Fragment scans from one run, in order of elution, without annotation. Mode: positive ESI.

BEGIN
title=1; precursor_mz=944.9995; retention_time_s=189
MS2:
(158.0292 | 62)
(158.0942 | 90)
(187.0970 | 62)
(204.0827 | 78)
(226.1111 | 71)
(281.1187 | 84)
(333.2039 | 74)
(351.1252 | 63)
(583.2838 | 100)
(602.2119 | 65)
(663.3517 | 79)
(681.7975 | 60)
(688.8229 | 88)
(712.7928 | 72)
(712.9097 | 74)
(802.2256 | 63)
(806.7419 | 66)
(939.3745 | 71)
END

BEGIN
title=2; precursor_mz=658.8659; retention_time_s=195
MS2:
(76.0013 | 12)
(126.9139 | 12)
(279.1328 | 100)
(290.1798 | 11)
(310.1322 | 12)
(338.1997 | 12)
(363.1501 | 11)
(380.2115 | 11)
(386.7256 | 20)
(387.2377 | 13)
(435.2587 | 32)
(482.2973 | 12)
(505.2956 | 19)
(519.7834 | 14)
(546.2885 | 12)
(641.3371 | 18)
(649.3816 | 13)
(658.8705 | 13)
END

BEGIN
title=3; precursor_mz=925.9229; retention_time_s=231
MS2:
(184.0073 | 7)
(234.0135 | 8)
(252.1389 | 8)
(265.1176 | 8)
(359.1571 | 9)
(430.1987 | 8)
(472.7363 | 8)
(647.3116 | 7)
(665.8167 | 7)
(821.7568 | 8)
(827.8083 | 11)
(886.0917 | 7)
(888.3358 | 7)
(922.0074 | 100)
(922.7856 | 8)
(923.0115 | 49)
(924.0125 | 19)
(924.1156 | 8)
END

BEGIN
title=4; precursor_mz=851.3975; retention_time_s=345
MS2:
(120.0905 | 15)
(139.8754 | 12)
(181.0557 | 12)
(184.0801 | 9)
(223.1228 | 10)
(243.9333 | 10)
(437.1935 | 100)
(437.6712 | 9)
(438.1961 | 32)
(439.2905 | 14)
(455.2024 | 21)
(466.8592 | 11)
(486.8749 | 9)
(551.1167 | 10)
(558.8908 | 11)
(647.7215 | 9)
(810.0259 | 10)
(841.1021 | 10)
END

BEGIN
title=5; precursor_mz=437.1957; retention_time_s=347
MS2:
(134.0227 | 9)
(135.0834 | 12)
(227.9714 | 8)
(233.1541 | 14)
(243.9086 | 8)
(244.8595 | 13)
(246.9200 | 8)
(262.9600 | 13)
(280.9856 | 10)
(284.7906 | 6)
(303.1248 | 13)
(303.1530 | 9)
(304.1160 | 9)
(329.9642 | 12)
(334.0138 | 10)
(391.1272 | 7)
(422.3207 | 6)
(437.1953 | 100)
END

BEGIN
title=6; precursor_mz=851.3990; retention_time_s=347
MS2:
(166.9354 | 10)
(201.1259 | 11)
(255.0578 | 11)
(264.1250 | 9)
(295.9690 | 13)
(332.9610 | 10)
(361.1304 | 10)
(362.0754 | 10)
(367.9357 | 9)
(375.8636 | 10)
(437.1926 | 100)
(438.1988 | 24)
(438.2371 | 12)
(583.0248 | 10)
(621.6953 | 11)
(644.1599 | 11)
(734.0622 | 11)
(838.6021 | 13)
END

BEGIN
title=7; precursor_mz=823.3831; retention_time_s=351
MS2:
(230.9883 | 7)
(235.0272 | 7)
(303.1178 | 9)
(374.9808 | 7)
(377.0817 | 7)
(397.2480 | 7)
(398.2511 | 7)
(409.1711 | 10)
(437.1917 | 100)
(438.1980 | 24)
(439.2002 | 19)
(474.9555 | 7)
(484.8716 | 6)
(577.7461 | 9)
(623.0033 | 8)
(641.1147 | 7)
(684.9041 | 7)
(719.9321 | 6)
END

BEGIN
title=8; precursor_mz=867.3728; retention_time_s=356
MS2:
(162.0478 | 3)
(194.9239 | 3)
(268.1493 | 3)
(314.1325 | 4)
(356.8849 | 3)
(394.3239 | 4)
(399.2200 | 3)
(417.9318 | 3)
(437.1845 | 3)
(437.8913 | 3)
(438.1923 | 4)
(452.3859 | 4)
(452.9231 | 3)
(453.1694 | 100)
(454.1721 | 26)
(455.1689 | 11)
(455.2911 | 3)
(456.1648 | 4)
END

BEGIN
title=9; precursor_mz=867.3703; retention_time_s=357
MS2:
(82.9499 | 4)
(193.0992 | 2)
(283.0718 | 2)
(309.2855 | 2)
(314.7317 | 3)
(337.1050 | 2)
(343.8433 | 2)
(353.6513 | 2)
(356.8849 | 2)
(358.3661 | 2)
(437.1922 | 3)
(437.2508 | 2)
(443.8098 | 2)
(453.1693 | 100)
(454.1722 | 42)
(455.1714 | 16)
(456.1716 | 5)
(456.7047 | 2)
END

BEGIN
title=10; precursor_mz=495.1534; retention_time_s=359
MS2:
(86.0967 | 13)
(134.0109 | 11)
(135.0022 | 9)
(213.0070 | 10)
(269.0621 | 9)
(277.0963 | 9)
(304.1083 | 10)
(312.1445 | 9)
(316.9394 | 9)
(336.0761 | 9)
(339.0381 | 9)
(354.9006 | 8)
(357.0309 | 9)
(363.1723 | 11)
(415.6787 | 13)
(437.1951 | 100)
(438.1994 | 26)
(439.2047 | 17)
END

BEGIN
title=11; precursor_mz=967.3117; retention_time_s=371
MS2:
(195.1155 | 8)
(201.0722 | 8)
(227.1285 | 10)
(266.1512 | 11)
(322.8564 | 8)
(437.1964 | 100)
(438.2003 | 27)
(439.1935 | 8)
(439.2736 | 8)
(463.3863 | 10)
(512.8914 | 8)
(516.2463 | 7)
(552.8492 | 8)
(555.1326 | 9)
(559.2384 | 8)
(664.8782 | 9)
(681.6987 | 8)
(728.9754 | 9)
END

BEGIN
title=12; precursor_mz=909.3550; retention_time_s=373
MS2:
(120.0795 | 11)
(162.0477 | 9)
(228.0250 | 9)
(337.1122 | 9)
(367.9503 | 9)
(437.1961 | 100)
(438.2003 | 31)
(440.2071 | 11)
(491.1198 | 12)
(492.1302 | 11)
(495.1556 | 18)
(497.1458 | 9)
(509.1757 | 10)
(512.8729 | 9)
(531.0390 | 9)
(641.1805 | 9)
(642.2430 | 9)
(849.0180 | 9)
END

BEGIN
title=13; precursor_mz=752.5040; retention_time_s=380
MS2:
(134.0184 | 2)
(134.9971 | 3)
(140.0726 | 2)
(168.0372 | 3)
(212.1432 | 2)
(303.1216 | 4)
(337.1052 | 18)
(338.1103 | 9)
(338.3016 | 39)
(338.8879 | 2)
(339.3051 | 8)
(435.1803 | 4)
(437.1935 | 100)
(437.9237 | 2)
(438.1953 | 30)
(439.2039 | 5)
(440.1971 | 2)
(511.1134 | 2)
END

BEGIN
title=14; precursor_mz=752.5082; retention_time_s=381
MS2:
(145.0620 | 7)
(233.0720 | 5)
(246.8698 | 5)
(299.7633 | 6)
(323.9503 | 6)
(335.2462 | 6)
(337.1052 | 40)
(338.1045 | 18)
(338.3047 | 31)
(338.3457 | 7)
(339.3141 | 20)
(341.1431 | 6)
(437.1947 | 100)
(438.1971 | 27)
(439.1972 | 10)
(482.7864 | 5)
(506.5898 | 6)
(593.2399 | 5)
END

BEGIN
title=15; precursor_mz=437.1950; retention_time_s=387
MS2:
(120.0926 | 9)
(135.0740 | 9)
(169.1022 | 13)
(175.0318 | 7)
(231.0157 | 11)
(247.1665 | 9)
(259.0926 | 11)
(291.1966 | 11)
(293.0891 | 11)
(303.1207 | 27)
(303.1803 | 7)
(304.1219 | 11)
(317.1451 | 8)
(321.8105 | 8)
(379.2391 | 11)
(396.1199 | 7)
(435.1749 | 7)
(437.1947 | 100)
END

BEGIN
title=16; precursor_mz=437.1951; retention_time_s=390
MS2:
(120.0904 | 8)
(135.0787 | 10)
(154.0191 | 8)
(170.0679 | 10)
(191.1099 | 9)
(223.0930 | 8)
(226.2186 | 12)
(259.0975 | 10)
(273.1137 | 8)
(283.1722 | 9)
(296.8894 | 9)
(303.1169 | 28)
(303.1666 | 11)
(304.1304 | 8)
(377.9898 | 10)
(382.2649 | 10)
(419.1724 | 10)
(437.1938 | 100)
END

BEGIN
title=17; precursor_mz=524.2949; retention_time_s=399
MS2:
(83.0874 | 4)
(94.0852 | 4)
(111.1172 | 4)
(124.9973 | 7)
(125.0336 | 5)
(135.0003 | 4)
(184.0710 | 100)
(185.0728 | 18)
(291.6849 | 4)
(321.0580 | 4)
(339.2889 | 16)
(340.2906 | 4)
(342.8924 | 4)
(345.2177 | 4)
(371.1613 | 6)
(372.1678 | 4)
(417.2650 | 5)
(463.2657 | 4)
END

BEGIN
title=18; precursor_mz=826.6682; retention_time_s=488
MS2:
(59.8982 | 9)
(102.1327 | 8)
(162.9929 | 9)
(168.0645 | 9)
(184.0712 | 100)
(185.0746 | 8)
(214.9934 | 8)
(230.0105 | 10)
(296.8719 | 10)
(352.9000 | 8)
(463.9379 | 9)
(631.4719 | 11)
(710.5168 | 9)
(714.8578 | 9)
(768.0977 | 8)
(823.5002 | 9)
(823.6428 | 10)
(824.6301 | 8)
END

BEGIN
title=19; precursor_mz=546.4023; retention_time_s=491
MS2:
(91.0483 | 16)
(133.0829 | 20)
(136.0136 | 13)
(160.0597 | 15)
(162.0502 | 11)
(164.9275 | 19)
(224.0233 | 12)
(227.1253 | 12)
(257.9579 | 13)
(312.9426 | 18)
(313.0129 | 12)
(328.2038 | 14)
(355.7253 | 17)
(405.1519 | 13)
(439.2107 | 11)
(473.8299 | 13)
(544.7781 | 15)
(546.4057 | 100)
END

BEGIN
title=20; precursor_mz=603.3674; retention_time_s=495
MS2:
(85.8811 | 9)
(128.9216 | 9)
(174.9556 | 10)
(176.0617 | 9)
(176.0801 | 10)
(211.0390 | 9)
(216.9305 | 11)
(255.0099 | 11)
(268.9344 | 9)
(283.9555 | 8)
(313.1750 | 100)
(314.1836 | 16)
(315.1834 | 17)
(317.2124 | 8)
(331.1839 | 11)
(333.1892 | 10)
(429.1867 | 9)
(431.3557 | 9)
END

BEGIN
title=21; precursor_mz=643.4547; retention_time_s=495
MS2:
(129.0978 | 7)
(131.0680 | 6)
(134.9980 | 8)
(169.0351 | 9)
(170.0212 | 8)
(172.0308 | 6)
(196.8660 | 7)
(205.1660 | 6)
(231.1306 | 9)
(250.7203 | 6)
(313.1777 | 37)
(314.1799 | 12)
(353.2666 | 100)
(354.2734 | 14)
(355.2698 | 18)
(360.1484 | 9)
(372.0804 | 5)
(437.2218 | 6)
END

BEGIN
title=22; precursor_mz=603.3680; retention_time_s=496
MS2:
(90.9744 | 6)
(121.0377 | 5)
(132.9844 | 6)
(134.0157 | 5)
(135.0001 | 5)
(174.9897 | 5)
(200.0388 | 7)
(227.9290 | 5)
(233.8312 | 6)
(251.9399 | 5)
(313.1764 | 100)
(314.1776 | 43)
(315.1779 | 10)
(331.1385 | 7)
(331.1858 | 23)
(331.2434 | 5)
(332.1828 | 5)
(353.2720 | 7)
END

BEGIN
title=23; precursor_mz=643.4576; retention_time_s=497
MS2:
(131.0680 | 12)
(134.0893 | 15)
(134.9978 | 19)
(162.9524 | 12)
(162.9930 | 12)
(176.0695 | 11)
(195.0988 | 11)
(215.7754 | 13)
(252.9633 | 15)
(309.2750 | 11)
(313.1729 | 19)
(313.2170 | 13)
(314.0197 | 11)
(353.0758 | 12)
(353.2676 | 100)
(353.3102 | 15)
(354.2714 | 44)
(467.2111 | 12)
END

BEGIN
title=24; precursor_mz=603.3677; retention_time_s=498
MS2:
(97.1056 | 8)
(135.0025 | 8)
(177.1184 | 13)
(192.9142 | 8)
(195.9745 | 8)
(217.0799 | 9)
(244.9869 | 9)
(263.3145 | 9)
(274.1233 | 11)
(311.8922 | 8)
(313.1759 | 100)
(314.1816 | 10)
(315.1848 | 19)
(331.1897 | 43)
(362.9722 | 9)
(372.9591 | 11)
(460.8223 | 10)
(601.3632 | 9)
END

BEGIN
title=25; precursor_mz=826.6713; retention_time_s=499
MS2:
(52.0596 | 9)
(57.0200 | 10)
(124.9952 | 11)
(146.9838 | 10)
(184.0722 | 100)
(185.0796 | 11)
(208.8931 | 10)
(286.0800 | 10)
(310.8820 | 10)
(332.0617 | 10)
(338.7789 | 9)
(343.9983 | 10)
(349.2093 | 10)
(361.8066 | 10)
(380.2892 | 9)
(426.0667 | 10)
(744.8730 | 9)
(764.5602 | 13)
END

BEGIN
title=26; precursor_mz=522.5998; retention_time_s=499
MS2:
(82.9481 | 9)
(116.0128 | 11)
(116.1049 | 10)
(134.9978 | 11)
(147.0103 | 9)
(162.0529 | 9)
(169.0428 | 12)
(177.1131 | 10)
(184.8954 | 12)
(194.1143 | 11)
(221.0401 | 9)
(230.0861 | 10)
(270.3152 | 15)
(272.0306 | 16)
(284.2672 | 12)
(334.0352 | 9)
(364.2838 | 16)
(522.5996 | 100)
END

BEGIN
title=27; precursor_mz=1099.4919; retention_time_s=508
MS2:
(140.0658 | 11)
(172.0360 | 10)
(184.0827 | 13)
(262.9532 | 10)
(393.9981 | 12)
(441.1838 | 10)
(474.9187 | 10)
(553.2324 | 11)
(553.2698 | 10)
(569.2321 | 100)
(569.4529 | 11)
(570.2361 | 46)
(571.2447 | 23)
(572.2490 | 15)
(597.1876 | 11)
(732.7697 | 12)
(977.3978 | 12)
(992.4892 | 11)
END

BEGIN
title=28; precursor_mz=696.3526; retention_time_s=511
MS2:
(147.1139 | 15)
(155.1090 | 16)
(166.1015 | 21)
(341.0439 | 15)
(455.3252 | 19)
(477.0987 | 16)
(525.1852 | 26)
(553.2550 | 22)
(555.2756 | 20)
(555.3105 | 17)
(581.2483 | 97)
(582.2425 | 25)
(582.2728 | 25)
(637.3085 | 84)
(638.3080 | 28)
(639.3061 | 24)
(640.3268 | 15)
(659.2886 | 100)
END

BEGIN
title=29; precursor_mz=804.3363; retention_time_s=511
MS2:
(82.9445 | 18)
(104.1091 | 14)
(129.0029 | 13)
(165.1115 | 15)
(167.0395 | 16)
(168.0349 | 47)
(168.0750 | 23)
(184.0730 | 100)
(257.1541 | 14)
(264.8522 | 13)
(325.2074 | 17)
(612.9668 | 13)
(634.8792 | 19)
(659.1259 | 15)
(659.2893 | 62)
(660.2861 | 40)
(801.6624 | 16)
(802.6525 | 31)
END

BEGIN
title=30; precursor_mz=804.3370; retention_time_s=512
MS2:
(135.0027 | 10)
(140.0661 | 8)
(151.0083 | 9)
(168.0363 | 16)
(184.0735 | 100)
(216.9279 | 8)
(226.9491 | 11)
(277.9682 | 11)
(283.2596 | 10)
(304.1266 | 10)
(434.8149 | 9)
(478.7160 | 10)
(659.2875 | 14)
(660.2856 | 11)
(677.3049 | 9)
(677.3450 | 9)
(677.7037 | 8)
(801.5566 | 9)
END

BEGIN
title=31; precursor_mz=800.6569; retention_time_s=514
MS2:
(65.9498 | 11)
(86.0950 | 9)
(104.0078 | 9)
(162.0480 | 10)
(168.0365 | 10)
(184.0705 | 100)
(185.0767 | 12)
(186.0734 | 10)
(339.3026 | 9)
(365.1535 | 12)
(371.1725 | 10)
(483.9757 | 10)
(564.2048 | 11)
(659.2877 | 17)
(659.4207 | 11)
(660.2836 | 9)
(677.2895 | 10)
(681.1440 | 10)
END

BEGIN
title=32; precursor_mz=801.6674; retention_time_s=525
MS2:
(87.0977 | 11)
(96.9667 | 11)
(184.0734 | 100)
(184.1019 | 11)
(185.0816 | 11)
(195.0059 | 17)
(196.8831 | 11)
(226.9462 | 11)
(269.8779 | 12)
(269.9857 | 14)
(273.1568 | 11)
(286.9015 | 11)
(337.2736 | 10)
(387.0259 | 11)
(400.8589 | 11)
(478.3421 | 16)
(632.8082 | 11)
(801.6746 | 12)
END

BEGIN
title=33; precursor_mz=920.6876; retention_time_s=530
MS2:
(99.1199 | 47)
(117.0923 | 100)
(119.0833 | 56)
(133.0864 | 50)
(177.1119 | 59)
(184.0720 | 40)
(190.0178 | 44)
(233.0204 | 48)
(313.3037 | 47)
(327.2038 | 48)
(358.3551 | 45)
(394.1246 | 40)
(395.1633 | 46)
(402.0174 | 44)
(489.8974 | 41)
(508.4396 | 44)
(591.3484 | 53)
(860.5146 | 43)
END

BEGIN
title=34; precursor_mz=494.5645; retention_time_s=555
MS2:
(134.9980 | 21)
(142.9415 | 18)
(168.0339 | 16)
(177.9927 | 14)
(184.8848 | 14)
(190.0234 | 16)
(226.9580 | 14)
(239.1447 | 18)
(242.2535 | 18)
(253.0806 | 16)
(313.8792 | 16)
(365.1421 | 14)
(377.1520 | 14)
(450.4900 | 13)
(492.1927 | 21)
(492.2413 | 15)
(492.5589 | 14)
(494.5665 | 100)
END

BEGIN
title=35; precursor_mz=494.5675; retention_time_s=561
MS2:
(149.0226 | 10)
(157.0313 | 9)
(160.0324 | 10)
(162.9958 | 11)
(167.0587 | 11)
(176.0593 | 10)
(185.8894 | 8)
(233.9653 | 8)
(242.8464 | 9)
(244.8431 | 8)
(246.1335 | 10)
(288.9387 | 12)
(307.1143 | 8)
(310.8192 | 8)
(337.0362 | 8)
(478.5506 | 8)
(492.5523 | 8)
(494.5655 | 100)
END

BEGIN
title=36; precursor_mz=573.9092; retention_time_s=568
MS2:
(89.0621 | 36)
(124.0824 | 39)
(131.0698 | 25)
(133.0854 | 100)
(134.0896 | 27)
(144.0773 | 37)
(146.0945 | 29)
(155.0966 | 28)
(155.1768 | 21)
(164.1040 | 23)
(166.0882 | 48)
(177.1122 | 44)
(178.1176 | 41)
(188.1067 | 25)
(221.1439 | 23)
(377.2109 | 26)
(421.2479 | 20)
(481.2660 | 19)
END

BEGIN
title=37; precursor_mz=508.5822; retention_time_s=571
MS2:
(64.0220 | 6)
(85.0687 | 7)
(89.0619 | 6)
(126.0262 | 6)
(133.0828 | 7)
(184.8817 | 7)
(185.8885 | 6)
(213.0129 | 6)
(221.1406 | 7)
(251.1168 | 8)
(254.2483 | 7)
(256.2635 | 6)
(256.3048 | 6)
(283.3157 | 7)
(449.1988 | 7)
(464.1562 | 8)
(493.0255 | 9)
(508.5815 | 100)
END

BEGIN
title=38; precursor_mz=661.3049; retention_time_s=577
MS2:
(133.0671 | 14)
(138.0196 | 14)
(176.0962 | 16)
(177.0908 | 46)
(202.9824 | 14)
(223.0517 | 24)
(233.0388 | 15)
(271.2020 | 18)
(280.1199 | 13)
(460.7800 | 16)
(509.1831 | 53)
(565.2517 | 23)
(566.2626 | 18)
(621.3170 | 14)
(643.2916 | 100)
(643.4366 | 15)
(644.2945 | 46)
(659.2612 | 15)
END

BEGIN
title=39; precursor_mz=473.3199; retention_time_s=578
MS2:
(102.0646 | 16)
(104.0058 | 12)
(155.1611 | 11)
(173.0328 | 11)
(184.8902 | 15)
(185.1012 | 11)
(185.8836 | 12)
(212.8190 | 14)
(249.0665 | 39)
(273.1468 | 12)
(305.1307 | 100)
(306.1293 | 18)
(338.1173 | 14)
(361.1919 | 33)
(361.3647 | 13)
(362.1965 | 51)
(417.2515 | 19)
(471.3646 | 12)
END

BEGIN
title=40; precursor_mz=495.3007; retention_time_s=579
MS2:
(87.0493 | 16)
(126.9026 | 12)
(176.0562 | 12)
(184.8907 | 21)
(188.9749 | 13)
(194.0201 | 14)
(206.0438 | 14)
(215.0634 | 18)
(233.0596 | 14)
(242.2902 | 12)
(242.8568 | 11)
(243.8367 | 12)
(252.8683 | 11)
(395.3090 | 11)
(477.1852 | 12)
(492.9331 | 12)
(493.5439 | 12)
(495.2980 | 100)
END

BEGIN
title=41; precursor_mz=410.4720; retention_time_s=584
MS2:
(75.0323 | 10)
(104.0117 | 8)
(109.1035 | 16)
(149.0006 | 9)
(158.1917 | 10)
(163.1860 | 11)
(186.2270 | 7)
(209.9690 | 8)
(230.2429 | 9)
(242.8415 | 9)
(253.1183 | 7)
(280.3060 | 7)
(315.1764 | 9)
(320.2968 | 8)
(360.1598 | 11)
(393.1424 | 9)
(394.7838 | 9)
(410.4748 | 100)
END

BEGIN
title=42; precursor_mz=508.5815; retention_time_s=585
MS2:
(80.9524 | 8)
(163.0539 | 7)
(184.8882 | 20)
(198.0195 | 7)
(256.2510 | 8)
(264.0632 | 7)
(265.0688 | 7)
(283.2824 | 7)
(284.2953 | 8)
(321.1317 | 7)
(331.1781 | 8)
(343.2131 | 8)
(346.7910 | 7)
(360.3142 | 7)
(377.1829 | 8)
(378.9099 | 8)
(398.1282 | 9)
(508.5822 | 100)
END

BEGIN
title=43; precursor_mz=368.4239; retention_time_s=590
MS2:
(109.1210 | 10)
(143.9745 | 8)
(161.0976 | 8)
(173.0177 | 6)
(184.8841 | 16)
(186.8874 | 11)
(234.0683 | 11)
(249.1456 | 9)
(257.1507 | 12)
(272.1550 | 8)
(318.2540 | 6)
(324.3233 | 11)
(368.4253 | 100)
END

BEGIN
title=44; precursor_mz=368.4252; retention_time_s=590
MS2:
(107.9056 | 9)
(135.0787 | 10)
(148.0098 | 10)
(173.0833 | 11)
(175.1476 | 8)
(184.8793 | 6)
(195.9662 | 11)
(199.1487 | 9)
(213.1148 | 6)
(215.1307 | 7)
(217.1268 | 6)
(245.1954 | 6)
(281.0554 | 12)
(284.3008 | 9)
(318.9995 | 7)
(325.3376 | 12)
(340.0022 | 9)
(368.4237 | 100)
END

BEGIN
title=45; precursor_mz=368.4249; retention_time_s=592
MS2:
(82.9409 | 5)
(90.9763 | 12)
(93.0663 | 10)
(101.0609 | 10)
(125.0354 | 8)
(135.0025 | 8)
(162.9982 | 16)
(184.9011 | 7)
(184.9253 | 9)
(201.0384 | 10)
(205.9813 | 10)
(235.9428 | 9)
(238.2600 | 7)
(239.1630 | 7)
(324.1938 | 8)
(333.1495 | 11)
(365.6854 | 5)
(368.4246 | 100)
END

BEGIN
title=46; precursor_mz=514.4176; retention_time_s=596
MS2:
(80.9526 | 20)
(104.0057 | 16)
(135.0003 | 19)
(147.0538 | 15)
(158.9653 | 16)
(177.1133 | 16)
(184.8884 | 27)
(184.9849 | 16)
(185.8999 | 17)
(216.9190 | 18)
(264.9236 | 16)
(275.0557 | 15)
(348.8419 | 18)
(448.7407 | 18)
(480.4223 | 16)
(507.9649 | 19)
(511.3667 | 18)
(514.4152 | 100)
END

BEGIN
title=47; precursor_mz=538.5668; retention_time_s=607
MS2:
(80.9492 | 42)
(88.9798 | 35)
(99.0549 | 35)
(105.0689 | 30)
(162.0563 | 34)
(177.0884 | 50)
(177.1136 | 31)
(178.0912 | 61)
(233.0263 | 35)
(235.0739 | 29)
(254.2780 | 40)
(275.1618 | 29)
(282.2765 | 55)
(300.8080 | 33)
(327.3413 | 33)
(536.4178 | 32)
(536.5869 | 57)
(536.6168 | 100)
END

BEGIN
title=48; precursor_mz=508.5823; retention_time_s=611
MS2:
(80.9524 | 6)
(132.9865 | 6)
(147.0197 | 7)
(148.8694 | 6)
(176.0694 | 6)
(184.8885 | 6)
(196.8658 | 6)
(238.9197 | 8)
(242.8459 | 6)
(256.2585 | 12)
(256.3111 | 9)
(272.3221 | 6)
(302.0112 | 6)
(306.2998 | 6)
(371.3900 | 6)
(422.9984 | 9)
(464.5186 | 6)
(508.5809 | 100)
END

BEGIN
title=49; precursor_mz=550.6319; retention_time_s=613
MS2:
(101.0589 | 14)
(104.0138 | 17)
(133.0899 | 13)
(147.0344 | 15)
(170.9609 | 13)
(175.0108 | 14)
(184.8894 | 35)
(206.9038 | 12)
(218.9173 | 12)
(232.0557 | 13)
(242.8477 | 14)
(249.7801 | 13)
(254.2899 | 12)
(289.1581 | 16)
(323.1600 | 14)
(409.2239 | 13)
(494.6829 | 14)
(550.6252 | 100)
END

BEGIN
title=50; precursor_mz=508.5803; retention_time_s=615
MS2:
(89.0600 | 9)
(148.0096 | 9)
(156.9836 | 10)
(163.0016 | 12)
(169.0969 | 11)
(171.0234 | 11)
(184.8902 | 18)
(185.8831 | 9)
(216.9197 | 15)
(218.9169 | 18)
(231.0668 | 9)
(254.8160 | 9)
(256.2523 | 12)
(325.1925 | 11)
(355.4288 | 9)
(505.3593 | 10)
(506.5130 | 9)
(508.5814 | 100)
END

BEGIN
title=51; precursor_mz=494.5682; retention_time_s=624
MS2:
(57.0261 | 13)
(90.9804 | 15)
(104.0039 | 11)
(176.0716 | 12)
(184.8848 | 11)
(233.0250 | 13)
(243.1551 | 11)
(254.2789 | 13)
(265.1378 | 11)
(269.0494 | 12)
(293.8871 | 12)
(298.9697 | 13)
(330.1455 | 11)
(350.1843 | 13)
(364.1799 | 12)
(399.1537 | 11)
(420.2366 | 12)
(494.5668 | 100)
END

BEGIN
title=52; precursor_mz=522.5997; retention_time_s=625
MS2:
(85.1131 | 3)
(162.0484 | 3)
(178.8987 | 3)
(201.2505 | 3)
(204.9789 | 3)
(224.8819 | 3)
(268.3033 | 3)
(270.3146 | 6)
(271.3217 | 3)
(280.9363 | 3)
(321.0348 | 3)
(328.1764 | 3)
(337.0516 | 2)
(345.2136 | 2)
(480.5124 | 4)
(481.5091 | 5)
(520.3289 | 2)
(522.5982 | 100)
END

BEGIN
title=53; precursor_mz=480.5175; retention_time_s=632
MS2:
(82.9448 | 5)
(97.1042 | 5)
(116.1096 | 8)
(138.9042 | 5)
(158.1547 | 6)
(162.0458 | 10)
(184.8834 | 6)
(195.0135 | 5)
(218.9180 | 7)
(229.2309 | 12)
(242.0468 | 5)
(256.2625 | 14)
(266.3142 | 7)
(268.3033 | 5)
(270.3089 | 5)
(465.5372 | 5)
(471.1011 | 5)
(480.5158 | 100)
END

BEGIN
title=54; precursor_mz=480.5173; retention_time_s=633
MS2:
(80.9499 | 12)
(95.0853 | 6)
(105.0100 | 7)
(121.0055 | 7)
(136.0236 | 6)
(156.0370 | 6)
(184.8888 | 11)
(212.0982 | 7)
(217.1218 | 9)
(223.0079 | 6)
(228.2346 | 15)
(229.2303 | 7)
(254.2776 | 8)
(255.0746 | 6)
(256.2617 | 14)
(257.2642 | 14)
(298.3517 | 6)
(480.5177 | 100)
END

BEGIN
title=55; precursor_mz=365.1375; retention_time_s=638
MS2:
(80.9472 | 47)
(82.9446 | 61)
(87.9774 | 42)
(90.9745 | 39)
(112.0877 | 46)
(134.1033 | 40)
(162.9912 | 100)
(175.1162 | 48)
(184.8849 | 41)
(185.0822 | 34)
(196.8691 | 46)
(199.1377 | 53)
(230.0743 | 28)
(233.0753 | 41)
(235.9613 | 38)
(252.1328 | 28)
(282.3202 | 34)
(350.1241 | 29)
END

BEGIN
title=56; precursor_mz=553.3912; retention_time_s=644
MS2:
(104.0056 | 19)
(167.1202 | 19)
(190.0138 | 19)
(195.9745 | 23)
(213.1466 | 18)
(222.0876 | 19)
(233.0187 | 20)
(254.2803 | 20)
(255.0544 | 18)
(295.8216 | 18)
(313.1783 | 88)
(314.1866 | 37)
(315.1723 | 32)
(315.8896 | 20)
(349.2055 | 19)
(550.6307 | 100)
(551.6343 | 57)
(553.3965 | 42)
END

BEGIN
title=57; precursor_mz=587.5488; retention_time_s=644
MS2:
(87.0456 | 6)
(162.0453 | 8)
(177.1025 | 6)
(179.0656 | 6)
(190.0423 | 6)
(203.0938 | 6)
(204.8984 | 6)
(206.8935 | 6)
(216.9194 | 14)
(233.0264 | 8)
(247.0791 | 6)
(257.0712 | 6)
(283.0451 | 8)
(288.2730 | 7)
(355.1034 | 7)
(459.3340 | 6)
(462.7360 | 6)
(587.5510 | 100)
END

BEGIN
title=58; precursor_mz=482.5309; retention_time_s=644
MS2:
(80.9668 | 22)
(107.0606 | 15)
(140.1435 | 16)
(162.0518 | 24)
(163.0083 | 16)
(217.8713 | 15)
(218.9260 | 27)
(231.0611 | 16)
(244.2686 | 17)
(244.8530 | 16)
(253.1024 | 16)
(254.2826 | 22)
(256.2632 | 19)
(297.9865 | 17)
(457.2572 | 21)
(480.4044 | 18)
(480.5135 | 66)
(482.5278 | 100)
END

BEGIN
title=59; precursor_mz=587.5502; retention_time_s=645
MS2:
(132.9890 | 7)
(140.8976 | 6)
(158.9627 | 7)
(176.0591 | 7)
(190.0184 | 8)
(190.8971 | 7)
(191.0412 | 6)
(218.9202 | 6)
(226.9458 | 12)
(227.0237 | 7)
(254.8386 | 6)
(257.9037 | 6)
(315.8543 | 6)
(383.0348 | 6)
(459.3128 | 7)
(460.3316 | 8)
(570.0034 | 7)
(587.5504 | 100)
END

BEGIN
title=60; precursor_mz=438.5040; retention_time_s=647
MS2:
(167.0096 | 7)
(172.0907 | 6)
(172.9889 | 9)
(176.0681 | 7)
(186.2059 | 7)
(187.2219 | 8)
(191.0191 | 6)
(203.0359 | 9)
(214.2566 | 11)
(223.1166 | 6)
(233.0278 | 7)
(242.8413 | 6)
(268.3120 | 7)
(296.1327 | 6)
(329.3068 | 7)
(343.8026 | 7)
(433.5027 | 8)
(438.5025 | 100)
END

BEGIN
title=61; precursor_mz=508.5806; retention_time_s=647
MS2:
(120.0011 | 17)
(134.0179 | 14)
(152.9599 | 13)
(168.9135 | 17)
(175.0370 | 14)
(176.0649 | 17)
(195.0015 | 13)
(234.0105 | 14)
(239.2488 | 16)
(244.8436 | 13)
(255.2607 | 13)
(256.2628 | 27)
(284.2971 | 16)
(285.3002 | 13)
(317.2087 | 14)
(466.2704 | 15)
(506.5268 | 17)
(508.5772 | 100)
END

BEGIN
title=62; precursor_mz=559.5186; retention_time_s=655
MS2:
(74.1055 | 9)
(90.9764 | 18)
(134.9980 | 9)
(152.9602 | 9)
(160.0424 | 9)
(167.0690 | 8)
(168.0366 | 8)
(180.1635 | 10)
(226.9400 | 9)
(233.0237 | 12)
(237.9994 | 8)
(253.9194 | 8)
(276.2374 | 8)
(353.8127 | 9)
(374.9663 | 8)
(395.9386 | 9)
(487.3360 | 9)
(559.5205 | 100)
END

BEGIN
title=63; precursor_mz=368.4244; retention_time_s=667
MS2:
(151.0118 | 9)
(152.0126 | 8)
(162.9918 | 11)
(176.0618 | 10)
(184.8929 | 12)
(186.8904 | 7)
(195.9718 | 7)
(213.1120 | 9)
(255.0578 | 8)
(279.1425 | 7)
(294.7219 | 8)
(311.0819 | 8)
(322.1639 | 7)
(324.3234 | 8)
(325.3402 | 8)
(328.1359 | 8)
(366.3738 | 9)
(368.4249 | 100)
END

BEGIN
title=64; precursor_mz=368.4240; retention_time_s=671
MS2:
(80.9488 | 9)
(107.9652 | 11)
(120.0031 | 12)
(137.8605 | 5)
(160.1174 | 13)
(166.0909 | 10)
(168.0102 | 9)
(176.0719 | 10)
(184.8846 | 8)
(195.9657 | 6)
(213.1172 | 9)
(230.1490 | 7)
(242.1074 | 9)
(266.1635 | 9)
(271.0277 | 6)
(284.1460 | 8)
(363.6914 | 7)
(368.4263 | 100)
END

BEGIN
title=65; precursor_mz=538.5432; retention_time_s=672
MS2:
(107.9673 | 20)
(147.0143 | 26)
(162.0551 | 20)
(168.0643 | 22)
(176.0700 | 36)
(176.0956 | 20)
(198.9996 | 21)
(216.9235 | 28)
(281.2941 | 36)
(282.2808 | 35)
(299.0613 | 57)
(299.3059 | 62)
(301.0636 | 21)
(342.7672 | 25)
(415.0378 | 22)
(492.5470 | 22)
(536.5684 | 53)
(536.6130 | 100)
END

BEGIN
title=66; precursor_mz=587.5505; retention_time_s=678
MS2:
(82.9465 | 13)
(87.9793 | 17)
(134.0182 | 17)
(158.9594 | 15)
(162.0127 | 14)
(181.0024 | 17)
(182.0121 | 14)
(182.9439 | 12)
(184.8861 | 30)
(190.8932 | 13)
(216.9207 | 25)
(220.9518 | 12)
(226.9456 | 31)
(300.1288 | 17)
(314.8594 | 14)
(346.8697 | 18)
(393.1668 | 12)
(587.5515 | 100)
END

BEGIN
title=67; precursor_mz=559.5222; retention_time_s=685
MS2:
(90.9750 | 10)
(137.0778 | 10)
(140.9025 | 9)
(147.0177 | 9)
(168.0340 | 10)
(198.8656 | 10)
(206.8869 | 9)
(216.9144 | 9)
(226.9481 | 10)
(230.9828 | 13)
(254.9849 | 11)
(267.1123 | 9)
(288.9421 | 11)
(377.2177 | 11)
(447.0369 | 11)
(458.2063 | 11)
(546.2463 | 9)
(559.5214 | 100)
END

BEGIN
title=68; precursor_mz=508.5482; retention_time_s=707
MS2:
(104.0058 | 11)
(128.9670 | 11)
(148.0246 | 12)
(148.9329 | 11)
(158.9604 | 12)
(161.8179 | 11)
(162.9998 | 14)
(167.0041 | 11)
(176.0646 | 29)
(177.0737 | 12)
(184.8926 | 19)
(187.0918 | 13)
(216.9217 | 11)
(254.2416 | 11)
(255.2486 | 11)
(256.2620 | 27)
(461.3908 | 12)
(508.5501 | 100)
END

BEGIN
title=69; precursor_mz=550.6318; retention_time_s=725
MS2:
(90.9764 | 13)
(135.0056 | 12)
(147.0200 | 14)
(158.9626 | 14)
(218.0682 | 12)
(226.2487 | 14)
(229.1073 | 14)
(256.2784 | 14)
(284.2976 | 17)
(310.3076 | 13)
(445.2983 | 13)
(494.5839 | 14)
(508.5460 | 100)
(508.5986 | 13)
(508.6729 | 12)
(509.5474 | 46)
(510.5562 | 16)
(550.6290 | 42)
END

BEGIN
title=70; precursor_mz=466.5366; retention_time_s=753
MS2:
(90.9761 | 5)
(134.0153 | 6)
(135.0030 | 12)
(165.0779 | 6)
(176.0665 | 6)
(177.0650 | 5)
(197.0273 | 5)
(206.8889 | 11)
(214.2504 | 5)
(242.2788 | 5)
(287.0888 | 5)
(287.1259 | 5)
(288.9647 | 7)
(298.3667 | 5)
(323.2092 | 5)
(343.2235 | 6)
(441.4291 | 6)
(466.5334 | 100)
END

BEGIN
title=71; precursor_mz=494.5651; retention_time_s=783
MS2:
(90.9761 | 34)
(104.9991 | 8)
(106.9575 | 10)
(134.0982 | 9)
(158.9575 | 9)
(163.0028 | 11)
(172.9860 | 10)
(176.0610 | 9)
(184.8878 | 16)
(185.8829 | 10)
(226.9575 | 8)
(231.9861 | 9)
(241.0691 | 8)
(251.0472 | 8)
(290.0606 | 10)
(315.7794 | 8)
(366.1178 | 11)
(494.5663 | 100)
END

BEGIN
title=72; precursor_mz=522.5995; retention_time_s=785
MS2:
(124.0904 | 5)
(125.1667 | 6)
(184.8865 | 15)
(216.9301 | 6)
(226.9731 | 5)
(233.7983 | 5)
(247.9615 | 5)
(252.8737 | 8)
(253.8740 | 5)
(270.2765 | 6)
(270.3108 | 9)
(275.1153 | 6)
(275.2571 | 5)
(284.2947 | 6)
(320.8649 | 7)
(371.2112 | 5)
(441.7903 | 5)
(522.5983 | 100)
END

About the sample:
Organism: Homo sapiens
Mass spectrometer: maXis
Sample: material: mouth rinse; method: C18 reversed-phase, positive ESI, maXis qTOF
Project: Cross Sectional CF Sputum Samples
MassIVE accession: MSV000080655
